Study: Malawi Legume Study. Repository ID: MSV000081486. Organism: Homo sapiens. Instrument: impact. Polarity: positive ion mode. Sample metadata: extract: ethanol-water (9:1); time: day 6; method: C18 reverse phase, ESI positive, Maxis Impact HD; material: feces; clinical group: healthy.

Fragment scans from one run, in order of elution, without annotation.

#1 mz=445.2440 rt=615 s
101.054	72
149.091	97
152.966	89
156.070	72
177.013	80
187.035	72
226.955	97
237.101	74
253.932	80
259.028	89
263.960	149
275.160	86
277.034	83
297.125	83
331.945	137
334.116	83
341.156	80
345.185	86
371.162	100
371.944	92
380.031	77
385.150	77
399.219	152
399.936	77
419.159	86
443.218	137
443.248	160
443.334	999

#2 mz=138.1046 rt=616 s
80.050	733
82.047	766
96.081	999
123.079	533

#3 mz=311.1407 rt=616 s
80.025	78
90.974	117
106.950	107
107.965	68
158.962	75
168.035	120
192.092	94
193.083	98
195.079	85
195.968	117
196.078	111
199.105	72
207.070	124
221.121	104
226.958	169
241.109	72
244.109	85
251.122	127
263.961	153
271.169	68
272.121	75
275.171	104
292.241	72
294.159	72
309.056	78
309.131	999
309.339	88
311.143	182

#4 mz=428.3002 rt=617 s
90.979	241
137.058	94
147.016	74
158.941	60
158.963	401
159.110	97
168.035	60
184.994	94
190.975	57
196.082	84
226.950	999
237.106	60
241.174	67
244.078	70
252.881	53
266.104	80
287.065	80
294.923	67
295.054	100
297.123	97
298.850	97
303.041	60
352.181	94
354.820	53
358.973	57
361.128	74
386.974	74
426.450	87

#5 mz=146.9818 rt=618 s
121.967	51
123.964	999
133.959	126
146.978	272

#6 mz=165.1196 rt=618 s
84.046	122
97.076	40
106.064	44
107.061	84
122.091	60
123.840	33
124.086	999
125.073	128
125.093	80
126.024	58
148.086	108
148.118	44
149.071	62

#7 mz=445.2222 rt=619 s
77.973	114
90.976	104
104.009	78
140.902	82
158.963	78
163.003	85
184.886	95
191.011	108
195.090	82
195.970	131
196.094	150
211.032	82
216.917	78
226.950	111
263.960	137
277.021	98
288.095	82
289.119	108
307.072	82
309.030	98
327.050	78
331.950	300
341.191	114
387.217	78
399.236	251
400.144	114
443.228	307
443.329	999

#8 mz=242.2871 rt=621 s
107.965	66
149.072	39
156.011	43
159.993	53
161.083	45
173.080	39
175.954	55
185.076	33
187.095	35
195.967	39
198.957	53
199.068	57
199.096	43
213.986	76
226.117	57
242.283	999

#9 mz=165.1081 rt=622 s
80.047	70
81.043	65
83.062	115
123.087	43
124.087	999
125.086	293
132.064	31
147.955	49
148.087	216
149.088	40
150.105	49
165.111	803

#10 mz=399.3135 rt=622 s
90.978	59
150.092	39
185.080	28
193.058	25
213.111	41
223.101	33
230.994	60
233.026	152
235.124	27
259.007	40
262.009	43
266.894	29
267.108	31
274.155	25
285.103	27
285.135	31
289.215	29
295.186	32
331.149	27
331.197	25
343.223	25
347.186	47
353.232	56
357.190	27
396.321	41
397.181	71
397.299	27
399.311	999

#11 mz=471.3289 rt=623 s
86.993	41
132.989	102
134.999	48
173.991	77
179.068	41
181.079	43
189.023	58
190.026	54
268.994	51
269.985	41
282.130	49
317.070	48
333.015	65
337.104	255
338.102	109
339.184	53
379.307	54
384.174	53
400.906	48
415.337	51
428.942	49
433.002	53
436.218	43
468.848	46
469.211	61
469.248	85
469.354	54
471.332	999

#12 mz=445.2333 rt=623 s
101.051	36
104.007	35
105.000	35
179.070	115
195.971	83
209.072	37
226.951	111
234.024	37
259.035	50
263.959	58
295.037	36
298.141	39
315.098	68
316.095	37
317.172	43
337.108	62
377.977	43
389.175	77
390.170	94
396.944	42
399.229	71
399.938	35
401.057	46
442.815	40
443.245	57
443.296	129
443.335	429
445.238	999

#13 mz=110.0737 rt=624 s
97.010	59
106.013	111
110.071	999

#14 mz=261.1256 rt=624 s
91.982	68
122.017	98
124.083	111
126.026	339
137.089	81
147.014	150
158.964	137
172.087	111
174.105	65
178.157	81
192.101	52
200.145	101
202.111	62
202.137	68
204.984	72
217.135	81
261.129	999

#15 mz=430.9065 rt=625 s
90.978	373
130.043	66
158.962	337
168.033	66
175.122	61
195.969	49
217.998	54
219.133	49
226.948	999
227.953	56
233.029	51
237.981	61
252.965	61
271.024	87
299.131	66
311.298	84
318.973	77
357.096	72
365.134	291
375.210	54
377.245	64
377.278	69
428.304	399
428.890	74
428.978	72
429.111	69
429.237	161
429.282	705

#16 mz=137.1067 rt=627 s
96.069	78
119.060	63
123.079	55
137.106	999

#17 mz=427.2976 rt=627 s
80.935	51
80.947	39
90.977	249
158.907	36
158.964	122
168.041	60
189.076	43
204.106	43
211.043	51
221.046	67
226.952	223
235.123	57
236.102	39
260.856	65
267.049	50
294.936	43
295.155	137
309.124	55
319.156	64
358.975	38
367.244	38
381.293	41
386.160	41
410.242	38
425.155	64
425.210	108
425.300	46
427.301	999

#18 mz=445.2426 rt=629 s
105.003	39
107.967	41
140.972	33
179.068	42
187.035	32
195.973	36
215.045	33
226.949	41
242.924	45
243.958	46
251.159	48
263.961	66
295.140	41
301.005	40
309.138	41
314.940	37
315.094	118
319.235	39
331.942	161
333.205	36
341.192	51
389.168	117
399.234	45
442.275	36
443.224	53
443.282	139
443.334	401
445.239	999

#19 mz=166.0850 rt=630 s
83.069	51
84.046	55
107.971	45
124.087	999
125.088	139
126.006	22
126.093	31
136.093	33
148.059	33
148.086	67
150.068	29
150.104	21
151.010	38

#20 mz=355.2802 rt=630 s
90.975	59
125.017	136
159.093	116
165.053	59
190.035	50
190.966	50
216.923	50
218.920	98
223.034	47
226.893	86
237.102	59
237.127	50
244.008	68
279.814	86
283.174	86
296.155	113
309.058	125
310.923	59
312.061	56
326.227	47
353.187	142
353.222	50
353.245	65
355.282	999

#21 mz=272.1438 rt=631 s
83.060	186
101.936	151
124.088	180
134.973	134
135.003	732
148.086	296
150.107	226
172.087	116
188.118	105
203.036	168
203.088	151
204.973	122
211.148	168
215.149	151
229.082	139
230.139	999
233.000	163
250.077	197
254.245	215
270.219	163
270.278	168
270.312	157
